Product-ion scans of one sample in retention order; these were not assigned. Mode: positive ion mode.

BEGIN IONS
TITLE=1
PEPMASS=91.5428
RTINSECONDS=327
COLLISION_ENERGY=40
83.0155 11
82.0142 100
80.0358 11
73.0472 87
72.9374 11
71.0296 45
65.0393 38
59.0497 9
56.9655 13
END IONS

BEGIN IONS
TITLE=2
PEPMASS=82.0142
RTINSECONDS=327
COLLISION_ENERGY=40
82.0141 17
71.0295 100
62.0243 65
55.0548 10
END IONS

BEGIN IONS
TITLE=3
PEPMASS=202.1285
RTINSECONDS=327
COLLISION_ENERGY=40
192.9861 6
157.0711 7
156.0385 100
119.9873 19
119.0725 11
119.0548 9
118.9903 9
118.0647 12
117.0399 14
101.9780 11
100.0246 7
99.0288 8
78.9615 10
58.9985 12
END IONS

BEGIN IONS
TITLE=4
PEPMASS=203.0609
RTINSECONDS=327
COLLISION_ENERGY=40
192.9863 32
180.0459 15
179.9911 15
164.9913 16
157.0403 29
139.0188 31
137.9981 35
119.9875 100
119.0546 15
117.0399 21
101.9770 49
78.9615 56
60.9512 23
58.9986 20
END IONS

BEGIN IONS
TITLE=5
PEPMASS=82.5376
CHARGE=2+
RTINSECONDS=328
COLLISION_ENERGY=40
100.0245 13
72.0282 14
71.5301 18
71.0295 100
63.0229 6
62.5249 9
62.0243 54
55.0548 11
END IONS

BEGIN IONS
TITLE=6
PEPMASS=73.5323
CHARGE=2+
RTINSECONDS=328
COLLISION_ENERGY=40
100.0247 16
91.0575 4
82.0142 19
80.0350 4
72.0281 11
71.5303 14
71.0295 100
63.0230 5
62.5249 7
62.0243 40
55.0547 6
END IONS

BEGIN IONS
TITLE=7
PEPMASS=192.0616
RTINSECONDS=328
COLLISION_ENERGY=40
182.9570 11
181.0361 8
170.0667 20
147.0507 16
146.0286 10
129.0207 15
128.0193 100
110.0091 44
100.0242 17
88.9906 15
86.9933 16
82.0144 24
70.9801 9
68.9828 25
END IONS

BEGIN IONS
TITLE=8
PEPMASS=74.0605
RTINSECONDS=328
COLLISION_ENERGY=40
74.0605 69
72.0283 14
71.5303 18
71.0295 100
63.0232 6
62.5250 8
62.0243 41
END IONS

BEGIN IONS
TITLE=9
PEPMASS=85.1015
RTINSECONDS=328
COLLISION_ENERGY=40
71.9519 79
69.0701 100
69.0338 64
68.0246 62
END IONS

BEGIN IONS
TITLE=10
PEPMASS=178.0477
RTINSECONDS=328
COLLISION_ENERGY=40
155.0357 18
137.0216 26
137.0011 9
136.0011 23
119.0557 9
118.9912 10
117.9904 65
115.0115 13
99.9803 29
94.9743 16
77.9653 8
76.9643 100
58.9983 8
58.9538 37
END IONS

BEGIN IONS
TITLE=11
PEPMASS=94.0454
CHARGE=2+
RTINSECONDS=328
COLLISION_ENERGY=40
100.0245 9
82.0141 11
72.0282 14
71.5301 19
71.0295 100
63.0229 8
62.5249 10
62.0243 59
END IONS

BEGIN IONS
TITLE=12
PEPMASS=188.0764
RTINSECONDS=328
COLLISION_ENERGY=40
165.0623 7
147.0503 38
146.0604 6
146.0314 5
128.0191 12
123.0141 6
105.0034 75
86.9930 100
68.9826 54
END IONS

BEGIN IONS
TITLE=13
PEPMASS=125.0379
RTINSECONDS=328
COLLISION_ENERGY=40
125.0379 7
120.0327 10
108.0440 9
107.0794 23
106.0732 20
102.9702 7
102.0219 71
100.0242 8
97.0938 6
84.9600 100
84.0117 53
80.0490 6
69.0345 6
54.9234 6
END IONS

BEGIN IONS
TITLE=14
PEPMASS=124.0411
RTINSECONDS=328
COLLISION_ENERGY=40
124.0391 48
120.0328 11
119.0351 22
117.0392 9
107.0792 19
106.0728 29
102.0219 100
101.0255 96
100.0246 19
97.0948 8
84.0116 68
83.0153 65
82.0141 16
81.0540 9
END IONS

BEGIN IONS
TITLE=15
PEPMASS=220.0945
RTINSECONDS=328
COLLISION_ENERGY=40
205.1581 26
202.9718 38
201.9751 40
192.9864 30
191.9904 28
174.9768 23
173.9791 20
155.0320 40
137.0219 39
136.0012 26
117.9908 68
99.9801 37
76.9642 100
58.9539 23
END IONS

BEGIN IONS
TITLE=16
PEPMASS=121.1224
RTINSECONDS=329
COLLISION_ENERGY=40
107.0725 54
104.0577 100
93.0704 93
91.0544 65
65.0392 45
END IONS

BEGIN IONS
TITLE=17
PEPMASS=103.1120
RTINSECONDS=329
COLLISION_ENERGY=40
101.0257 4
100.0246 34
82.0141 33
80.0347 8
71.0296 100
62.0243 41
61.0845 5
60.0815 5
END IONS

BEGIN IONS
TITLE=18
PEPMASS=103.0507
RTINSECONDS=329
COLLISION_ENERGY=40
103.0544 9
101.0259 4
100.0245 36
82.0142 30
80.0352 8
71.0296 100
62.0243 39
61.0849 5
60.0815 5
END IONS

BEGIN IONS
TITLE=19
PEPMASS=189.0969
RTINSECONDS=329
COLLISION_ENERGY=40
165.0607 6
148.0509 6
147.0501 36
123.0145 7
106.0043 12
105.0034 89
87.9939 13
86.9930 100
69.9834 6
68.9826 47
END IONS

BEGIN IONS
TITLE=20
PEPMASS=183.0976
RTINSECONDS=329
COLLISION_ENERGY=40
141.9584 8
140.0551 9
119.9878 14
119.0552 12
117.0395 20
113.9635 27
105.0337 100
101.9771 7
100.0245 32
99.0296 9
97.9688 8
82.0141 23
58.9983 14
56.9429 7
END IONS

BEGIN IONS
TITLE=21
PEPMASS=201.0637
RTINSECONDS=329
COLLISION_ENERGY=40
190.9885 25
162.9944 10
156.0385 100
155.0473 26
137.0214 9
136.0010 17
119.0722 10
118.0648 9
117.9905 54
117.0392 12
99.9802 30
76.9643 32
58.9982 11
58.9538 14
END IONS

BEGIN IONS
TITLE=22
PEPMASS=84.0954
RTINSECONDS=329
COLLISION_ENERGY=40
81.0339 5
72.0283 100
63.0230 47
56.0586 4
56.0504 4
53.0031 5
END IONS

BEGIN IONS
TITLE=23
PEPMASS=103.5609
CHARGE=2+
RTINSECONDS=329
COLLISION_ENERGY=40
102.0224 5
101.0261 5
100.0246 31
82.5378 5
82.0143 27
80.5357 4
80.0350 6
72.0281 11
71.5302 16
71.0296 100
63.0233 5
62.5250 7
62.0243 37
60.0817 5
END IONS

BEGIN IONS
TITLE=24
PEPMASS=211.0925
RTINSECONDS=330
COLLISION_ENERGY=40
170.0646 10
165.0611 11
148.0519 9
147.0506 59
129.0200 15
128.0191 100
110.0088 47
105.0033 39
100.0237 13
87.9938 11
86.9931 75
82.0142 24
69.9834 8
68.9826 56
END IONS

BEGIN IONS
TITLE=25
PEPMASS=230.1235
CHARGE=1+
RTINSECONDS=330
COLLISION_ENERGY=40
190.9900 15
170.0664 21
165.0618 22
148.0530 18
147.0503 100
129.0396 11
129.0206 11
128.0192 70
119.0182 10
110.0090 28
105.0037 73
86.9930 100
84.9597 13
68.9824 66
END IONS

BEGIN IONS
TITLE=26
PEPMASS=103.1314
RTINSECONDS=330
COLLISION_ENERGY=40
103.1316 15
100.0246 36
82.0143 35
80.0351 9
71.0295 100
62.0243 39
61.0849 4
60.0813 6
END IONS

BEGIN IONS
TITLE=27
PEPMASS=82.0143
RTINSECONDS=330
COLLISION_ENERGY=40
82.0141 16
71.0295 100
62.0243 59
55.0548 9
END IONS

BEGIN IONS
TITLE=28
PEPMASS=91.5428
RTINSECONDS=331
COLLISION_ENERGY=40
82.0144 92
80.0382 12
73.0474 100
71.0294 52
66.0226 22
65.0393 29
62.0244 13
END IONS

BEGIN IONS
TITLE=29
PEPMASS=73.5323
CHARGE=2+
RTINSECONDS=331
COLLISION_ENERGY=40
100.0246 18
91.0578 5
82.0141 21
80.0349 4
72.0282 15
71.5301 18
71.0295 100
63.0227 5
62.5251 6
62.0243 42
55.0548 5
END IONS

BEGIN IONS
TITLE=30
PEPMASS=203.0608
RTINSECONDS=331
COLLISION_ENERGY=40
192.9866 25
180.9593 13
162.0319 21
157.0394 32
139.0183 18
137.9973 33
136.9968 14
119.9878 100
118.9856 15
117.0394 24
101.9771 57
78.9614 58
60.9510 26
58.9981 23
END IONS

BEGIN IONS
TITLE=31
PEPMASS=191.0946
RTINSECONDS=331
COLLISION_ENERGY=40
180.9617 14
149.0734 8
149.0488 37
149.0233 26
128.0190 72
110.0087 34
107.0006 82
100.0249 12
88.9903 100
87.9938 9
86.9934 17
82.0145 16
70.9801 52
68.9825 28
END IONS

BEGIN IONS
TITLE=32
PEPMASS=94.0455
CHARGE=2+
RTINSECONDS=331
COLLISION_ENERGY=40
100.0245 8
82.0141 10
72.0282 15
71.5302 18
71.0295 100
63.0230 8
62.5250 11
62.0243 63
END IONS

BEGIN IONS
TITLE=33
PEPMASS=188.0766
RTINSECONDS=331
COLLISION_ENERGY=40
165.0617 7
147.0500 42
146.0604 6
146.0310 5
129.0401 5
128.0188 12
123.0139 5
110.0087 4
105.0034 77
86.9930 100
68.9826 54
END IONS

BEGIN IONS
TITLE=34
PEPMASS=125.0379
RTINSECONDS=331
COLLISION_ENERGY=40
120.0316 8
111.0202 7
108.0441 11
107.0796 22
106.0735 15
105.0674 8
102.9708 9
102.0221 69
100.0244 11
84.9600 100
84.0114 43
81.0706 6
65.8830 5
END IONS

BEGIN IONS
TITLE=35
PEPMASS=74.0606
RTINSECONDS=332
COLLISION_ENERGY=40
74.0605 65
72.0283 14
71.5303 17
71.0295 100
63.0231 5
62.5249 7
62.0243 42
END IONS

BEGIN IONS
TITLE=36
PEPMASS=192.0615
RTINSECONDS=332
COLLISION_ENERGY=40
182.9567 11
170.0677 12
147.0508 12
146.0299 9
129.0200 14
128.0191 100
110.0091 43
107.0005 8
100.0250 11
88.9906 13
86.9931 14
82.0145 24
70.9801 9
68.9826 32
END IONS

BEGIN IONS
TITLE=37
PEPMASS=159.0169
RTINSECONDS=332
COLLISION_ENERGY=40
136.0009 32
135.0503 15
119.0552 15
118.0406 10
117.9905 100
117.0397 61
100.0243 25
99.9802 52
99.0294 26
94.9747 13
82.0141 21
76.9643 73
58.9983 30
58.9539 50
END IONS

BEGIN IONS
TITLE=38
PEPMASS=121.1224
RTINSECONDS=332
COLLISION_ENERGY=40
107.0736 90
105.0702 69
104.0591 97
93.0698 100
91.0551 59
80.0574 54
79.0547 66
65.0393 86
END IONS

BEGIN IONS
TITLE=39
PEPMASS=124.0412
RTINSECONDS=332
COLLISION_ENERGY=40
124.0391 37
120.0321 20
119.0360 11
107.0793 20
106.0727 20
102.0220 100
101.0257 90
101.0094 11
100.0241 23
84.0116 58
83.0151 53
82.0138 13
69.0342 11
END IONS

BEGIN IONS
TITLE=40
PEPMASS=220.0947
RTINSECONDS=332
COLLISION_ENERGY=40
205.1576 26
202.9713 35
201.9732 32
192.9856 24
191.9897 24
178.0491 19
160.0368 16
155.0326 40
137.0211 40
136.0012 24
117.9901 55
99.9797 29
76.9642 100
58.9538 20
END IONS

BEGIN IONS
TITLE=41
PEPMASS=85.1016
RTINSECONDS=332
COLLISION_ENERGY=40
71.9522 36
69.0704 100
69.0341 61
68.0251 62
57.0707 52
56.9655 84
END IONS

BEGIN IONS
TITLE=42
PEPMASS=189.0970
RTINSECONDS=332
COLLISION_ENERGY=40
165.0608 6
148.0513 7
147.0501 38
123.0137 7
106.0044 11
105.0034 88
87.9940 12
86.9931 100
69.9835 6
68.9826 51
END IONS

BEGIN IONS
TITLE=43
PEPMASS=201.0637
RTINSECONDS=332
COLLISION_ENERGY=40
190.9881 22
162.9940 9
156.0385 100
155.0469 29
137.0217 13
136.0009 17
119.0727 10
118.0650 10
117.9904 58
117.0401 13
116.9882 9
99.9801 35
76.9643 35
58.9539 18
END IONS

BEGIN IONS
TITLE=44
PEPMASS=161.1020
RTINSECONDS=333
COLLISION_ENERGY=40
137.9984 34
133.0650 55
133.0345 20
128.0190 19
119.9876 100
119.0534 19
119.0370 19
118.9912 19
117.0397 47
101.9774 61
101.0261 19
78.9615 69
60.9511 48
58.9984 67
END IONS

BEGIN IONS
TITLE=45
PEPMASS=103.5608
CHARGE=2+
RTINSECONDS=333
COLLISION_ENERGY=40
118.0346 5
101.0254 5
100.0247 32
83.0151 5
82.5370 5
82.0141 34
80.0351 7
72.0283 14
71.5302 20
71.0295 100
63.0229 6
62.5250 6
62.0243 41
61.0842 5
END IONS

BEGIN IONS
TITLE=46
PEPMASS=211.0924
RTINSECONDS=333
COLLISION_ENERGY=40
170.0665 13
165.0615 10
147.0503 67
129.0402 8
129.0206 14
128.0192 100
110.0091 44
105.0034 39
100.0244 10
87.9943 7
86.9931 69
82.0141 23
69.9837 9
68.9827 53
END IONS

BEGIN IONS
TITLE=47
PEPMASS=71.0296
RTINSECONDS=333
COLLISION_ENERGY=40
71.0296 100
63.0227 4
62.5250 10
62.0244 35
60.5208 3
59.6848 3
57.0580 11
57.0253 3
55.0549 35
END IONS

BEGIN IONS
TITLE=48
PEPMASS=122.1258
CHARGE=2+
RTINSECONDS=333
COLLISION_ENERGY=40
118.0348 15
100.0246 100
82.0142 76
80.0500 6
END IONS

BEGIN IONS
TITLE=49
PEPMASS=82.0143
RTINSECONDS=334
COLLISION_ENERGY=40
82.0141 15
71.0295 100
62.0243 60
55.0548 10
END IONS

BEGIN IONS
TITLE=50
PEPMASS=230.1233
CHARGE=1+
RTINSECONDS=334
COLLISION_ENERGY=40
203.1143 10
170.0662 20
165.0603 9
148.0509 9
147.0502 92
146.0269 8
128.0201 43
110.0085 20
105.0037 55
87.9941 11
86.9930 100
84.9604 7
82.0141 11
68.9825 57
END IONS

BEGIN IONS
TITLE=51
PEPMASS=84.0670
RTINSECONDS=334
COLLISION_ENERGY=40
72.0283 100
63.0231 47
END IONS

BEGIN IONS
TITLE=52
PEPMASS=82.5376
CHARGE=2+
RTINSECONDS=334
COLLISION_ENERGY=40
100.0245 13
72.0282 14
71.5302 19
71.0295 100
63.0230 7
62.5249 10
62.0243 55
55.0548 12
END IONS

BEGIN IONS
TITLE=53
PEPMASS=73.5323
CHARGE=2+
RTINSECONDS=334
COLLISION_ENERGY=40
100.0244 15
91.0579 4
82.0141 18
80.0350 5
72.0282 11
71.5302 15
71.0295 100
62.5247 5
62.0243 38
END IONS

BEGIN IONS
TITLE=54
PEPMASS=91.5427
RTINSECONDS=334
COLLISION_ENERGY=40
84.0114 15
82.0141 93
73.0472 100
71.0296 54
65.0394 46
62.0246 22
END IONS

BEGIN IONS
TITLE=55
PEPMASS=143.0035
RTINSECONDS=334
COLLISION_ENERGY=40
137.9977 44
120.9893 14
119.9873 100
119.0368 21
118.0410 22
102.0218 21
101.9773 53
101.0260 27
98.0604 8
84.0118 14
83.0151 14
60.9959 34
60.9510 71
59.9992 24
END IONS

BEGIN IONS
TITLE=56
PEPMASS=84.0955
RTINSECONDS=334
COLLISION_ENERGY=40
72.0283 100
63.0230 45
END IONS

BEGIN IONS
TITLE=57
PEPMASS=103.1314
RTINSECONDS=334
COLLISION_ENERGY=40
103.1316 12
100.0244 32
82.0142 27
80.0355 7
71.0296 100
62.0243 37
60.0815 5
END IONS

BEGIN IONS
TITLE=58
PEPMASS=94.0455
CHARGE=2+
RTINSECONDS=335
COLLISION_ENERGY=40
100.0245 7
82.0141 10
72.0282 16
71.5302 18
71.0295 100
63.0230 8
62.5250 10
62.0243 62
END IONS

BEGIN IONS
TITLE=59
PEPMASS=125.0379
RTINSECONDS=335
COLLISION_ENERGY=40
120.8471 6
120.0322 16
108.0452 9
107.0795 23
106.0734 25
105.0670 8
102.0220 86
98.0999 8
84.9601 100
84.0113 59
END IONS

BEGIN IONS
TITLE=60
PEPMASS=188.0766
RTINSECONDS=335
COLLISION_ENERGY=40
165.0627 6
147.0503 45
146.0604 5
146.0309 5
129.0402 4
128.0193 12
123.0142 5
110.0087 5
105.0034 76
86.9930 100
68.9826 54
END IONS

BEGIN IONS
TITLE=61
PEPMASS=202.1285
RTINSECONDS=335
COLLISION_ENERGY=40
191.9895 7
156.0385 100
137.9983 7
119.9876 21
119.0735 9
119.0553 10
118.9910 8
118.0648 11
117.0398 15
101.9773 12
100.0247 8
99.0293 7
78.9614 12
58.9983 13
END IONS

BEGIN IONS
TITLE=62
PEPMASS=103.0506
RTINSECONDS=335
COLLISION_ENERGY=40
101.0255 5
100.0246 35
82.0141 31
80.0346 6
71.0296 100
62.0243 37
61.0847 5
60.0813 5
END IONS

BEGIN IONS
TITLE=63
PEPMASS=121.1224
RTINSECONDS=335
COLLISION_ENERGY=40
115.9830 41
107.0729 100
105.0704 46
104.0579 74
93.0700 91
79.0544 87
65.0392 85
END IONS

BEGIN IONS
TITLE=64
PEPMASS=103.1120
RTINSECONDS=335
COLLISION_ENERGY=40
101.0251 5
100.0245 34
82.0141 29
80.0346 8
71.0295 100
62.0243 36
61.0847 5
60.0812 4
END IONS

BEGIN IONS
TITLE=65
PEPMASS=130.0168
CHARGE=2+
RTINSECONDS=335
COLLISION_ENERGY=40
128.0190 38
110.0083 18
107.0582 18
107.0012 21
106.0045 16
100.0247 26
88.9909 31
88.1124 100
87.9942 22
84.0814 33
84.0447 67
82.0145 19
70.9804 32
68.9826 19
END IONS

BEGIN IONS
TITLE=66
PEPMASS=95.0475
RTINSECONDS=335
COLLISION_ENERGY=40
84.0117 8
83.0149 7
82.0143 4
72.0283 100
71.0295 31
63.0230 45
62.0243 14
END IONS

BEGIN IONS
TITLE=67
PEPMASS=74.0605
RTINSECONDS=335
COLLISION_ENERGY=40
74.0604 70
72.0282 15
71.5302 20
71.0295 100
63.0229 5
62.5248 6
62.0243 39
END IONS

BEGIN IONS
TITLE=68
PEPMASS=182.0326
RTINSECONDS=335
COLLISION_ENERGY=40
141.9585 12
140.0557 12
136.0013 13
119.0551 11
117.9905 43
117.0399 21
113.9638 37
105.0336 100
100.0245 34
99.9801 28
97.9687 10
82.0142 29
58.9984 17
58.9540 10
END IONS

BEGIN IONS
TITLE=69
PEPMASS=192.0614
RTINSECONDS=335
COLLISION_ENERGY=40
181.0335 6
170.0650 16
147.0490 16
129.0198 15
128.0189 100
111.0103 8
110.0088 39
107.0007 10
100.0243 17
88.9907 13
86.9928 17
82.0140 32
70.9801 7
68.9828 28
END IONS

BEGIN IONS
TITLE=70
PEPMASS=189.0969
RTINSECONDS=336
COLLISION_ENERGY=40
165.0610 7
148.0514 6
147.0501 36
123.0137 6
106.0043 11
105.0034 89
87.9939 12
86.9930 100
69.9835 6
68.9826 49
END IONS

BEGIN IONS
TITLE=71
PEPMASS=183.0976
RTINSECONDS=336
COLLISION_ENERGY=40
141.9580 10
140.0557 11
119.9876 15
119.0555 12
117.0396 24
113.9638 32
105.0336 100
101.9769 9
100.0244 37
99.0290 12
97.9688 8
82.0141 31
58.9984 18
56.9426 8
END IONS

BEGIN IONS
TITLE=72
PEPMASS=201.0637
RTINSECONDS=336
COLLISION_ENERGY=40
190.9886 20
172.9783 10
156.0383 100
155.0472 26
137.0215 12
136.0008 22
119.0713 10
118.0651 10
117.9906 61
117.0398 14
99.9800 36
76.9643 40
58.9982 11
58.9538 16
END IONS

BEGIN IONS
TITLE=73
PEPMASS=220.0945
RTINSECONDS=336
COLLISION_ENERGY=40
205.1595 26
202.9712 43
201.9731 53
192.9880 27
191.9904 28
178.0466 20
173.9791 22
155.0320 45
137.0214 47
136.0009 26
117.9902 62
99.9804 33
76.9644 100
58.9539 27
END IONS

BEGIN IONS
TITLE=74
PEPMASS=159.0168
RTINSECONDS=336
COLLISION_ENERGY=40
136.0009 33
135.0498 11
119.0556 16
118.0405 9
117.9905 100
117.0397 62
100.0244 28
99.9801 50
99.0293 22
94.9744 14
82.0142 23
76.9644 62
58.9983 34
58.9539 42
END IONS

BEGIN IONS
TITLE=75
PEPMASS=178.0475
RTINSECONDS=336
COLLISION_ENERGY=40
155.0339 27
137.0215 27
137.0008 10
136.0007 19
119.0546 11
118.9916 9
117.9905 67
117.0396 8
115.0117 20
99.9799 36
94.9743 17
76.9643 100
58.9982 12
58.9539 25
END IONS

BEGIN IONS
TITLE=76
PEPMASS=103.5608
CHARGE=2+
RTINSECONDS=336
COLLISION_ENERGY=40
101.0257 5
100.0247 33
83.0152 5
82.5374 5
82.0142 31
80.0350 7
72.0281 13
71.5304 21
71.0296 100
63.0228 6
62.5250 7
62.0244 37
61.0844 6
60.0812 5
END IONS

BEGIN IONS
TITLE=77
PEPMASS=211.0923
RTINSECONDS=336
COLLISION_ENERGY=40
182.9571 7
170.0658 13
165.0614 9
147.0502 56
146.0295 9
129.0206 15
128.0193 100
110.0089 42
105.0035 40
100.0245 10
87.9931 7
86.9932 68
82.0140 20
68.9827 47
END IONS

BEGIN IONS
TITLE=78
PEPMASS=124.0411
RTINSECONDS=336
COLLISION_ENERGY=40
124.0399 36
120.0322 13
119.0363 15
119.0186 10
107.0804 9
106.0730 20
102.0218 92
101.0255 100
100.0242 16
97.0951 8
84.0115 69
83.0149 65
82.0147 17
END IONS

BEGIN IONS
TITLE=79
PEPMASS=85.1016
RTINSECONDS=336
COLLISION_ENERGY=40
71.9516 29
69.0702 100
69.0337 26
58.0655 31
56.9650 40
END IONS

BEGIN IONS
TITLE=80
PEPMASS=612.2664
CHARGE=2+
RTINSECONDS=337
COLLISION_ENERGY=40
612.2676 100
604.7469 22
604.2532 48
603.7552 63
546.7441 12
546.2396 23
417.2362 7
281.1851 7
260.1606 7
158.0444 13
133.0609 9
130.0504 15
88.0396 50
86.0968 20
END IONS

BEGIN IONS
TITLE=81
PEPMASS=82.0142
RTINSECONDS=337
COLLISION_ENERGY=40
82.0141 15
71.0295 100
62.0243 60
55.0548 8
END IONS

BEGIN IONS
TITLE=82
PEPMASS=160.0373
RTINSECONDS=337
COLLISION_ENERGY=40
136.0009 21
133.0650 21
119.9876 32
119.0554 34
117.9904 75
117.0395 53
100.0243 39
99.9802 30
99.0292 19
94.9745 24
82.0141 33
76.9643 100
58.9983 72
58.9538 50
END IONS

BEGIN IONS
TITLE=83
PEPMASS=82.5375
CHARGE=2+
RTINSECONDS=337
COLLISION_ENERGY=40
100.0245 12
72.0282 14
71.5302 20
71.0296 100
63.0230 7
62.5250 9
62.0243 55
55.0548 11
END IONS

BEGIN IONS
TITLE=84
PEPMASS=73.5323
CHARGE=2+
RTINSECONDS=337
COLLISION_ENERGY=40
100.0245 17
82.0141 18
72.0282 10
71.5303 14
71.0295 100
63.0226 5
62.5248 6
62.0243 41
55.0549 4
END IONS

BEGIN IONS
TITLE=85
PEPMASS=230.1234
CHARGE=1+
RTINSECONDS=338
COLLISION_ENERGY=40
190.9872 17
184.9554 12
170.0670 23
165.0609 24
148.0508 15
147.0494 96
129.0400 14
128.0201 54
110.0093 21
105.0036 58
100.0249 14
86.9930 100
84.9599 15
68.9826 63
END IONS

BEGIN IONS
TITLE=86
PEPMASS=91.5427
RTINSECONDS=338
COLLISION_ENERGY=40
84.0118 18
83.0157 12
82.0140 100
80.0361 20
73.0548 10
73.0472 77
71.0296 50
65.0394 22
62.0245 16
56.9657 13
END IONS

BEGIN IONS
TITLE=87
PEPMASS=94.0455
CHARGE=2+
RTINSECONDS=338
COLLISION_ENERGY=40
100.0245 8
82.0141 10
72.0282 14
71.5301 18
71.0295 100
63.0230 8
62.5249 12
62.0243 64
END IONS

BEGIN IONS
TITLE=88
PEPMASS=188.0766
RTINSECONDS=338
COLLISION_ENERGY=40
165.0623 6
147.0502 43
146.0602 6
146.0311 5
129.0400 5
128.0190 13
123.0142 5
110.0087 6
105.0034 76
86.9930 100
68.9826 55
END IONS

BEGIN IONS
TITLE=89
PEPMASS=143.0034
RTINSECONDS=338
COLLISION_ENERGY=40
137.9985 30
120.9878 13
119.9877 100
119.0367 13
118.0410 10
102.0221 18
101.9772 38
101.0260 16
98.0963 14
84.0115 14
83.0150 10
60.9960 28
60.9509 54
59.9991 26
END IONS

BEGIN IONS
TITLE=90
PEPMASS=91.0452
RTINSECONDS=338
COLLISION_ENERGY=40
83.0153 12
82.0141 91
80.0358 19
73.0472 100
71.0297 45
65.0390 39
62.0243 17
56.9656 53
END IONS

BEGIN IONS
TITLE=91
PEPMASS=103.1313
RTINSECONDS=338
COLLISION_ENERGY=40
103.1315 15
101.0250 5
100.0245 38
82.0142 33
80.0347 9
71.0295 100
62.0243 40
61.0848 5
60.0811 6
END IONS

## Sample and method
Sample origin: Homo sapiens
Acquired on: Thermo Orbitrap Exploris 120
Preparation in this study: 10 uL whole blood extracted with 90 uL cold 5:3:2 methanol:acetonitrile:water, vortexed, centrifuged; positive mode dried and resuspended in 0.1% formic acid. C18 reversed phase LC, Orbitrap full MS 65-975 m/z, 120,000 resolution.
Run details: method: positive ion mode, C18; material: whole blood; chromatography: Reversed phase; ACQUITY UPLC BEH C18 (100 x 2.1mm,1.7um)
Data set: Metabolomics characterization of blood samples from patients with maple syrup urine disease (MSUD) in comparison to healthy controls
